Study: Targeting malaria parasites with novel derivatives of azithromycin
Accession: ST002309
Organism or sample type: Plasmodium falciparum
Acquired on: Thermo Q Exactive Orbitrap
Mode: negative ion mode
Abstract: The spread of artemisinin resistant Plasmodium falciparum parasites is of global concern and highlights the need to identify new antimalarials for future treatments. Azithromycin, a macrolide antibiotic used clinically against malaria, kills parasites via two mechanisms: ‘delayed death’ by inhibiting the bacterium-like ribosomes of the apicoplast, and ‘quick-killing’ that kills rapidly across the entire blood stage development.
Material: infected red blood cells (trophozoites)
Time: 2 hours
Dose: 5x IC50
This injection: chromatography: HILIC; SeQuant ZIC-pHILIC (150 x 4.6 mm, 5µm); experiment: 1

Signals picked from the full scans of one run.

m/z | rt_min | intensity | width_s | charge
100.986 | 0.26 | 7.8e5 | 13 | -
100.986 | 0.53 | 8.0e5 | 13 | -
100.986 | 0.77 | 9.0e5 | 12 | -
100.986 | 0.90 | 9.0e5 | 9 | -
100.986 | 1.14 | 9.8e5 | 11 | -
100.986 | 1.44 | 1.1e6 | 15 | -
100.986 | 1.59 | 1.0e6 | 9 | -
100.986 | 1.74 | 1.1e6 | 8 | -
100.986 | 1.87 | 1.1e6 | 4 | -
100.986 | 1.92 | 1.2e6 | 8 | -
100.986 | 2.07 | 1.1e6 | 7 | -
100.986 | 2.35 | 1.2e6 | 14 | -
100.986 | 2.57 | 1.4e6 | 13 | -
100.986 | 2.90 | 1.4e6 | 12 | -
100.986 | 2.96 | 1.3e6 | 4 | -
100.986 | 3.08 | 1.4e6 | 6 | -
100.986 | 3.16 | 1.5e6 | 11 | 1
824.726 | 3.28 | 3.8e5 | 82 | -
400.868 | 3.31 | 2.3e6 | 159 | 1
506.832 | 3.31 | 7.6e5 | 163 | -
440.861 | 3.31 | 7.6e5 | 166 | 1
347.886 | 3.31 | 7.6e5 | 94 | -
367.882 | 3.31 | 5.1e5 | 87 | -
546.823 | 3.31 | 3.0e5 | 149 | 1
612.797 | 3.33 | 6.4e5 | 123 | -
294.904 | 3.38 | 1.8e6 | 172 | -
100.986 | 3.39 | 1.7e6 | 80 | 1
85.951 | 3.51 | 5.7e5 | 4 | -
741.501 | 3.51 | 3.9e5 | 10 | 1
715.472 | 3.51 | 3.2e5 | 6 | 1
821.533 | 3.57 | 7.4e5 | 10 | 1
733.502 | 3.59 | 5.6e5 | 11 | 1
831.501 | 3.59 | 4.0e5 | 11 | -
165.019 | 3.59 | 3.4e5 | 25 | -
747.518 | 3.60 | 2.0e7 | 12 | 1
773.534 | 3.60 | 1.7e7 | 13 | 1
745.503 | 3.60 | 1.0e7 | 12 | 1
771.518 | 3.60 | 1.0e7 | 13 | 1
769.503 | 3.60 | 5.4e6 | 13 | 1
795.518 | 3.60 | 4.0e6 | 12 | 1
797.532 | 3.60 | 2.4e6 | 13 | 1
767.487 | 3.60 | 1.7e6 | 13 | 1
743.487 | 3.60 | 1.7e6 | 13 | 1
806.497 | 3.60 | 1.3e6 | 10 | 1
793.502 | 3.60 | 1.2e6 | 11 | 1
832.513 | 3.60 | 1.1e6 | 10 | 1
759.512 | 3.60 | 9.6e5 | 15 | -
719.488 | 3.60 | 9.5e5 | 12 | 1
85.951 | 3.60 | 8.2e5 | 10 | -
465.305 | 3.60 | 7.8e5 | 13 | -
823.549 | 3.60 | 6.6e5 | 12 | 1
85.727 | 3.60 | 4.9e5 | 11 | -
86.062 | 3.60 | 3.8e5 | 14 | -
830.495 | 3.60 | 3.2e5 | 13 | -
459.291 | 3.60 | 3.2e5 | 4 | -
786.529 | 3.62 | 8.0e6 | 11 | 1
810.529 | 3.62 | 6.8e6 | 11 | 1
808.514 | 3.62 | 4.7e6 | 11 | 1
784.514 | 3.62 | 4.3e6 | 11 | 1
782.497 | 3.62 | 2.4e6 | 11 | 1
760.514 | 3.62 | 2.1e6 | 10 | 1
836.543 | 3.62 | 1.5e6 | 11 | 1
758.499 | 3.62 | 1.4e6 | 11 | -
392.761 | 3.62 | 1.0e6 | 11 | 2
861.550 | 3.62 | 1.0e6 | 10 | 1
404.761 | 3.62 | 9.5e5 | 10 | 2
859.533 | 3.62 | 5.4e5 | 11 | 1
857.517 | 3.62 | 4.7e5 | 15 | 1
671.466 | 3.62 | 4.3e5 | 11 | -
87.395 | 3.62 | 3.8e5 | 9 | -
883.533 | 3.62 | 3.7e5 | 10 | 1
90.062 | 3.62 | 3.3e5 | 10 | -
834.529 | 3.63 | 2.2e6 | 11 | 1
780.481 | 3.63 | 5.5e5 | 11 | 1
885.549 | 3.63 | 5.2e5 | 10 | 1
403.753 | 3.63 | 4.9e5 | 10 | 2
391.754 | 3.65 | 5.2e5 | 12 | 2
863.563 | 3.65 | 4.8e5 | 10 | 1
826.522 | 3.68 | 3.9e5 | 10 | 1
265.148 | 3.69 | 7.3e5 | 11 | 1
673.481 | 3.69 | 4.7e5 | 12 | -
298.943 | 3.74 | 9.9e5 | 12 | -
303.233 | 3.74 | 4.4e5 | 13 | 1
511.304 | 3.75 | 1.5e6 | 17 | 1
764.520 | 3.75 | 1.3e6 | 24 | 1
509.289 | 3.75 | 1.0e6 | 15 | 1
742.540 | 3.75 | 9.4e5 | 38 | -
762.509 | 3.75 | 7.0e5 | 21 | 1
663.521 | 3.75 | 3.7e5 | 7 | -
281.249 | 3.77 | 1.1e7 | 17 | 1
279.233 | 3.77 | 2.4e6 | 17 | 1
736.492 | 3.77 | 1.2e6 | 29 | -
870.585 | 3.77 | 5.2e5 | 41 | 1
277.218 | 3.77 | 4.3e5 | 16 | 1
250.145 | 3.77 | 3.7e5 | 11 | -
269.249 | 3.79 | 9.8e5 | 23 | -
483.273 | 3.82 | 1.4e6 | 18 | 1
740.519 | 3.82 | 1.2e6 | 49 | -
267.233 | 3.82 | 3.1e5 | 11 | -
737.496 | 3.83 | 6.3e5 | 17 | -
91.289 | 3.83 | 3.0e5 | 24 | -
820.571 | 3.85 | 1.3e7 | 57 | 1
818.556 | 3.85 | 5.3e6 | 51 | 1
714.511 | 3.85 | 2.2e6 | 45 | -
738.508 | 3.85 | 2.2e6 | 41 | -
846.586 | 3.85 | 2.1e6 | 57 | 1
842.555 | 3.85 | 1.9e6 | 32 | 1
844.569 | 3.85 | 1.8e6 | 17 | 1
848.602 | 3.85 | 1.6e6 | 59 | -
253.218 | 3.85 | 1.0e6 | 17 | 1
311.296 | 3.85 | 9.7e5 | 29 | -
712.493 | 3.85 | 9.0e5 | 36 | -
766.532 | 3.85 | 8.5e5 | 46 | -
868.571 | 3.85 | 8.3e5 | 25 | 1
91.177 | 3.85 | 6.4e5 | 57 | -
743.545 | 3.85 | 4.6e5 | 27 | -
840.540 | 3.86 | 6.0e5 | 32 | 1
741.527 | 3.86 | 5.2e5 | 36 | -
297.244 | 3.86 | 4.7e5 | 22 | -
790.528 | 3.86 | 4.6e5 | 32 | -
213.186 | 3.86 | 3.3e5 | 8 | -
225.186 | 3.86 | 3.2e5 | 9 | -
866.557 | 3.88 | 4.2e5 | 17 | -
715.517 | 3.89 | 9.5e5 | 49 | -
221.155 | 3.89 | 7.9e5 | 13 | -
293.176 | 3.91 | 1.1e7 | 13 | 1
241.218 | 3.91 | 7.6e5 | 25 | -
236.105 | 3.91 | 6.7e5 | 11 | -
806.556 | 3.91 | 6.6e5 | 50 | -
795.560 | 3.91 | 3.1e5 | 13 | -
792.540 | 3.92 | 2.3e6 | 44 | -
199.170 | 3.92 | 1.4e6 | 20 | -
312.299 | 3.92 | 3.3e5 | 21 | -
283.264 | 3.94 | 7.8e7 | 37 | 1
754.503 | 3.94 | 8.1e5 | 26 | 1
388.156 | 3.94 | 3.0e5 | 8 | -
357.301 | 3.95 | 3.0e6 | 37 | 1
401.291 | 3.95 | 8.9e5 | 26 | 1
816.540 | 3.95 | 6.5e5 | 35 | -
371.281 | 3.95 | 4.2e5 | 10 | -
688.493 | 3.95 | 4.2e5 | 38 | 1
793.546 | 3.97 | 1.0e6 | 40 | -
283.232 | 3.97 | 5.4e5 | 39 | -
255.233 | 3.98 | 2.1e8 | 29 | 1
375.275 | 3.98 | 1.7e6 | 22 | 1
794.554 | 3.98 | 9.1e5 | 54 | -
834.588 | 3.98 | 3.9e5 | 43 | -
744.552 | 4.00 | 3.1e5 | 7 | -
255.205 | 4.01 | 1.4e6 | 24 | -
403.307 | 4.01 | 8.2e5 | 26 | -
255.269 | 4.01 | 7.9e5 | 25 | -
522.284 | 4.01 | 3.4e5 | 14 | -
227.202 | 4.03 | 7.1e6 | 21 | 1
329.270 | 4.03 | 6.2e6 | 25 | -
373.260 | 4.03 | 1.6e6 | 25 | 1
255.181 | 4.03 | 1.2e6 | 6 | -
255.277 | 4.03 | 1.1e6 | 7 | -
347.280 | 4.03 | 6.8e5 | 7 | -
373.296 | 4.03 | 4.2e5 | 16 | -
659.548 | 4.03 | 4.1e5 | 7 | 1
283.238 | 4.03 | 4.0e5 | 38 | -
807.561 | 4.03 | 3.5e5 | 6 | -
185.155 | 4.03 | 3.0e5 | 11 | -
255.211 | 4.05 | 1.1e6 | 19 | -
255.197 | 4.05 | 7.8e5 | 25 | -
390.286 | 4.05 | 4.5e5 | 15 | -
283.316 | 4.05 | 3.4e5 | 7 | -
255.189 | 4.06 | 5.9e5 | 11 | -
299.259 | 4.06 | 4.5e5 | 19 | -
597.306 | 4.06 | 4.1e5 | 15 | -
330.273 | 4.08 | 1.2e6 | 26 | -
849.606 | 4.08 | 6.4e5 | 62 | -
817.543 | 4.08 | 3.8e5 | 16 | -
761.544 | 4.08 | 3.2e5 | 11 | -
385.166 | 4.09 | 8.8e5 | 16 | -
599.320 | 4.09 | 6.9e5 | 17 | 1
183.139 | 4.09 | 4.8e5 | 15 | -
687.579 | 4.09 | 3.2e5 | 15 | -
157.124 | 4.11 | 6.2e6 | 13 | 1
265.109 | 4.11 | 8.7e5 | 15 | -
255.283 | 4.12 | 6.4e5 | 6 | -
699.497 | 4.14 | 3.0e5 | 8 | -
567.365 | 4.14 | 3.0e5 | 5 | -
735.530 | 4.15 | 3.5e5 | 9 | -
843.610 | 4.17 | 5.2e6 | 37 | -
541.386 | 4.17 | 1.5e6 | 37 | -
171.139 | 4.17 | 1.3e6 | 19 | -
716.519 | 4.20 | 1.8e6 | 59 | -
844.620 | 4.21 | 2.3e6 | 26 | -
763.563 | 4.21 | 1.7e6 | 29 | 1
414.286 | 4.21 | 3.0e5 | 27 | -
845.611 | 4.23 | 6.3e5 | 34 | -
177.092 | 4.23 | 4.1e5 | 15 | -
143.108 | 4.24 | 3.3e6 | 21 | 1
255.182 | 4.24 | 6.4e5 | 5 | -
255.277 | 4.24 | 5.7e5 | 5 | -
717.522 | 4.26 | 7.6e5 | 57 | -
669.489 | 4.26 | 6.7e5 | 30 | -
542.389 | 4.27 | 5.2e5 | 36 | 1
584.357 | 4.38 | 1.1e6 | 16 | 1
668.486 | 4.39 | 1.5e6 | 37 | -
556.326 | 4.39 | 9.9e5 | 16 | 1
582.342 | 4.39 | 6.1e5 | 15 | -
255.284 | 4.39 | 5.0e5 | 23 | -
155.108 | 4.39 | 4.9e5 | 20 | -
904.553 | 4.39 | 4.8e5 | 40 | -
906.605 | 4.39 | 3.9e5 | 18 | -
242.176 | 4.39 | 3.0e5 | 7 | -
129.092 | 4.50 | 1.5e6 | 9 | 1
452.281 | 4.52 | 4.2e5 | 13 | -
243.171 | 4.56 | 4.1e5 | 8 | -
715.515 | 4.58 | 4.1e5 | 20 | -
237.125 | 4.59 | 6.4e5 | 11 | 1
764.509 | 4.59 | 3.5e5 | 7 | -
713.474 | 4.61 | 9.6e5 | 23 | -
185.028 | 4.62 | 3.0e5 | 9 | -
739.499 | 4.64 | 2.7e6 | 16 | 1
677.497 | 4.64 | 2.4e6 | 12 | 1
407.281 | 4.65 | 6.2e5 | 5 | 1
451.329 | 4.67 | 1.7e7 | 6 | 1
513.330 | 4.67 | 1.2e7 | 6 | -
487.306 | 4.67 | 5.5e6 | 27 | 1
115.077 | 4.67 | 2.5e6 | 6 | 1
100.986 | 4.67 | 1.6e6 | 5 | -
316.657 | 4.67 | 1.1e6 | 5 | 2
473.311 | 4.67 | 4.9e5 | 5 | 1
330.204 | 4.67 | 3.2e5 | 5 | -
394.210 | 4.67 | 3.0e5 | 4 | -
514.328 | 4.69 | 6.9e6 | 8 | 1
229.156 | 4.69 | 2.5e6 | 6 | 1
634.321 | 4.69 | 2.1e6 | 5 | 1
391.209 | 4.69 | 7.5e5 | 5 | 1
498.257 | 4.69 | 6.2e5 | 5 | -
431.251 | 4.69 | 5.4e5 | 5 | -
286.178 | 4.69 | 3.9e5 | 6 | -
272.162 | 4.69 | 3.8e5 | 5 | -
298.191 | 4.69 | 3.7e5 | 4 | -
225.161 | 4.70 | 1.8e7 | 11 | 1
528.268 | 4.70 | 7.6e6 | 5 | 1
474.236 | 4.70 | 3.1e6 | 5 | 1
371.219 | 4.70 | 1.4e6 | 5 | 1
236.615 | 4.70 | 8.0e5 | 5 | 2
454.231 | 4.70 | 6.8e5 | 5 | 1
547.734 | 4.70 | 4.8e5 | 3 | 2
215.140 | 4.70 | 4.3e5 | 5 | -
550.250 | 4.70 | 4.1e5 | 5 | 1
688.332 | 4.70 | 4.1e5 | 4 | 1
525.236 | 4.70 | 4.0e5 | 4 | -
100.986 | 4.81 | 2.4e6 | 8 | -
164.036 | 4.82 | 5.6e5 | 54 | -
165.019 | 4.82 | 4.7e5 | 38 | 1
844.620 | 4.84 | 5.4e5 | 23 | -
100.986 | 4.87 | 2.4e6 | 4 | -
100.986 | 4.93 | 2.4e6 | 5 | -
100.986 | 5.16 | 3.1e6 | 9 | -
100.986 | 5.35 | 3.3e6 | 13 | -
100.986 | 5.49 | 3.6e6 | 9 | -
100.986 | 5.62 | 4.0e6 | 9 | -
353.049 | 5.75 | 6.6e5 | 47 | 1
528.268 | 5.75 | 3.9e5 | 6 | 1
100.986 | 5.82 | 4.7e6 | 14 | -
100.986 | 6.13 | 4.2e6 | 8 | -
121.030 | 6.26 | 1.5e6 | 8 | 1
528.268 | 6.28 | 4.0e5 | 7 | 1
208.065 | 6.36 | 3.4e6 | 8 | 1
100.986 | 6.40 | 4.5e6 | 14 | -
613.389 | 6.41 | 4.4e5 | 18 | 1
665.779 | 6.41 | 3.6e5 | 111 | -
100.986 | 6.45 | 5.1e6 | 14 | -
612.797 | 6.45 | 1.6e6 | 128 | -
559.814 | 6.45 | 3.8e5 | 111 | -
579.812 | 6.45 | 3.7e5 | 118 | -
718.761 | 6.53 | 5.4e5 | 119 | -
930.690 | 6.56 | 6.5e5 | 121 | -
268.925 | 6.70 | 3.2e5 | 114 | -
400.868 | 6.71 | 5.0e6 | 129 | 1
100.986 | 6.71 | 4.9e6 | 13 | -
294.904 | 6.71 | 3.8e6 | 120 | 1
334.896 | 6.71 | 3.4e6 | 134 | 1
347.886 | 6.71 | 2.2e6 | 127 | 1
367.882 | 6.71 | 1.8e6 | 127 | 1
440.861 | 6.71 | 1.4e6 | 131 | 1
506.832 | 6.71 | 1.3e6 | 137 | 1
824.726 | 6.71 | 1.3e6 | 124 | 1
484.851 | 6.71 | 7.5e5 | 122 | -
272.922 | 6.71 | 5.5e5 | 116 | -
378.886 | 6.71 | 4.8e5 | 120 | -
546.823 | 6.71 | 4.8e5 | 132 | -
100.986 | 7.01 | 4.3e6 | 11 | -
100.986 | 7.08 | 3.9e6 | 27 | -
171.012 | 7.31 | 3.1e5 | 9 | -
154.088 | 7.33 | 3.6e5 | 15 | 1
193.051 | 7.37 | 1.1e6 | 11 | 1
143.108 | 7.40 | 3.5e5 | 30 | -
115.076 | 7.42 | 1.5e6 | 6 | 1
293.176 | 7.42 | 1.4e6 | 40 | -
171.066 | 7.42 | 6.9e5 | 6 | -
281.249 | 7.42 | 4.4e5 | 32 | -
517.274 | 7.42 | 3.5e5 | 6 | -
663.258 | 7.42 | 3.3e5 | 4 | -
116.935 | 7.42 | 3.2e5 | 8 | -
641.276 | 7.42 | 3.1e5 | 4 | -
451.329 | 7.44 | 8.2e7 | 5 | 1
473.311 | 7.44 | 6.4e6 | 5 | 1
495.293 | 7.44 | 1.5e6 | 6 | 1
391.285 | 7.44 | 1.3e6 | 6 | 1
237.125 | 7.44 | 1.1e6 | 17 | -
147.042 | 7.44 | 8.3e5 | 4 | -
114.936 | 7.44 | 8.2e5 | 6 | -
579.276 | 7.44 | 7.0e5 | 6 | 1
221.082 | 7.44 | 6.9e5 | 22 | -
271.166 | 7.44 | 6.2e5 | 5 | -
497.335 | 7.44 | 4.3e5 | 5 | -
253.217 | 7.44 | 4.1e5 | 29 | -
225.161 | 7.45 | 1.0e8 | 5 | 1
513.329 | 7.45 | 5.7e7 | 5 | 1
739.498 | 7.45 | 2.6e7 | 5 | 1
677.497 | 7.45 | 2.4e7 | 5 | 1
761.480 | 7.45 | 3.7e6 | 5 | 1
487.306 | 7.45 | 3.2e6 | 6 | 1
535.312 | 7.45 | 2.9e6 | 5 | 1
527.345 | 7.45 | 2.4e6 | 6 | 1
699.479 | 7.45 | 2.3e6 | 5 | 1
753.513 | 7.45 | 1.2e6 | 5 | 1
557.294 | 7.45 | 1.0e6 | 6 | 1
229.156 | 7.45 | 1.0e6 | 4 | -
783.462 | 7.45 | 9.7e5 | 5 | 1
261.137 | 7.45 | 6.0e5 | 5 | -
288.157 | 7.45 | 6.0e5 | 6 | -
619.293 | 7.45 | 5.7e5 | 6 | -
287.161 | 7.45 | 5.0e5 | 5 | -
823.479 | 7.45 | 4.5e5 | 5 | -
597.310 | 7.45 | 4.5e5 | 6 | -
805.444 | 7.45 | 4.4e5 | 6 | -
159.103 | 7.45 | 4.1e5 | 5 | -
721.462 | 7.45 | 3.2e5 | 5 | -
101.061 | 7.47 | 9.3e5 | 4 | -
845.461 | 7.47 | 7.2e5 | 5 | -
157.051 | 7.47 | 6.8e5 | 5 | -
283.119 | 7.47 | 5.7e5 | 5 | -
965.665 | 7.47 | 3.4e5 | 5 | -
121.030 | 7.48 | 1.9e7 | 4 | 1
353.049 | 7.48 | 1.5e7 | 4 | 1
660.402 | 7.48 | 1.4e7 | 4 | 1
528.268 | 7.48 | 1.2e7 | 4 | 1
474.236 | 7.48 | 1.0e7 | 4 | 1
236.615 | 7.48 | 3.7e6 | 5 | 2
201.125 | 7.48 | 3.5e6 | 4 | 1
496.218 | 7.48 | 1.2e6 | 3 | 1
886.570 | 7.48 | 1.2e6 | 3 | -
550.250 | 7.48 | 1.2e6 | 3 | -
231.135 | 7.48 | 1.0e6 | 4 | -
371.060 | 7.48 | 9.9e5 | 3 | -
190.055 | 7.48 | 9.5e5 | 3 | -
224.166 | 7.48 | 8.6e5 | 5 | -
634.321 | 7.48 | 8.4e5 | 3 | -
316.657 | 7.48 | 7.9e5 | 3 | -
134.047 | 7.48 | 7.1e5 | 3 | -
221.093 | 7.48 | 7.1e5 | 3 | -
129.056 | 7.48 | 6.5e5 | 4 | -
454.231 | 7.48 | 6.1e5 | 3 | -
375.031 | 7.48 | 6.0e5 | 4 | -
599.320 | 7.48 | 5.8e5 | 4 | -
235.109 | 7.48 | 5.7e5 | 3 | -
391.209 | 7.48 | 5.6e5 | 3 | -
233.103 | 7.48 | 5.0e5 | 4 | -
143.071 | 7.48 | 4.8e5 | 5 | -
525.235 | 7.48 | 4.7e5 | 3 | -
215.140 | 7.48 | 4.3e5 | 5 | -
411.776 | 7.48 | 4.3e5 | 4 | -
411.274 | 7.48 | 3.9e5 | 4 | -
208.065 | 7.50 | 2.2e7 | 4 | 1
138.056 | 7.50 | 1.4e6 | 4 | -
292.048 | 7.50 | 1.4e6 | 5 | 1
187.109 | 7.50 | 1.1e6 | 6 | -
248.058 | 7.50 | 1.0e6 | 4 | -
354.022 | 7.50 | 7.5e5 | 5 | -
419.994 | 7.50 | 4.8e5 | 4 | -
460.218 | 7.50 | 3.7e5 | 4 | -
100.986 | 7.53 | 5.5e6 | 7 | -
164.035 | 7.88 | 3.1e5 | 93 | -
308.125 | 7.89 | 4.6e5 | 21 | -
267.147 | 7.91 | 6.4e5 | 28 | 1
217.119 | 7.99 | 9.0e5 | 44 | -
100.986 | 8.13 | 6.8e6 | 33 | -
781.355 | 8.13 | 3.0e5 | 14 | 1
675.390 | 8.15 | 1.6e6 | 14 | 1
613.389 | 8.17 | 5.4e6 | 14 | 1
697.372 | 8.17 | 1.0e6 | 14 | 1
635.371 | 8.17 | 5.5e5 | 15 | 1
100.986 | 8.58 | 7.0e6 | 28 | -
300.136 | 8.60 | 4.0e5 | 30 | -
685.777 | 8.83 | 4.2e5 | 127 | -
100.986 | 8.99 | 8.4e6 | 25 | -
718.761 | 9.01 | 6.5e5 | 156 | -
771.743 | 9.03 | 3.2e5 | 112 | -
738.759 | 9.06 | 3.6e5 | 90 | -
253.131 | 9.22 | 3.7e5 | 26 | -
665.779 | 9.25 | 5.1e5 | 134 | -
100.986 | 9.27 | 9.9e6 | 12 | -
